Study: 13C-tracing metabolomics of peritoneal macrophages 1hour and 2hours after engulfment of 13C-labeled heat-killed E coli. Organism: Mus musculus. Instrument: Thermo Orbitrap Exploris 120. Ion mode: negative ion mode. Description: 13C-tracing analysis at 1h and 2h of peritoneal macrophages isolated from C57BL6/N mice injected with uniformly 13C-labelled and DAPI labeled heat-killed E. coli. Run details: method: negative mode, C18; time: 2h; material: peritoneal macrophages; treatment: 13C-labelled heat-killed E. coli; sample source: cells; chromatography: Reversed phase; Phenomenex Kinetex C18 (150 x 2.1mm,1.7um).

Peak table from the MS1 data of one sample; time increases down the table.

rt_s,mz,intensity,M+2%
168,536.406,8.9e4,-
168,405.286,8.2e4,-
168,847.566,2.0e5,-
168,199.007,1.3e5,-
168,518.281,9.3e4,-
168,278.188,6.9e4,-
169,641.591,2.7e5,-
169,793.557,9.3e4,-
169,173.046,9.0e4,-
169,581.402,9.1e4,-
169,202.082,9.0e4,-
169,571.513,5.4e5,-
169,167.837,1.9e5,-
169,337.205,1.4e5,-
169,127.341,1.4e5,-
169,180.034,1.3e5,-
169,773.634,1.2e5,-
169,347.272,1.0e5,-
169,144.041,8.9e4,-
169,740.538,2.1e5,-
169,851.580,1.6e5,-
169,327.180,7.8e4,-
170,160.911,1.2e5,-
170,395.293,3.8e5,-
170,509.386,2.6e5,-
170,121.030,1.2e5,-
170,185.075,1.1e5,-
170,765.527,1.1e5,-
170,341.225,2.2e5,-
170,635.544,1.8e5,-
170,798.559,9.8e4,-
170,381.241,9.7e4,-
170,754.550,8.7e4,-
171,724.527,1.2e5,-
171,393.278,9.7e4,-
171,75.009,8.7e4,-
171,277.058,6.7e4,-
171,740.500,1.4e5,-
171,256.236,1.3e5,-
171,481.303,1.3e5,-
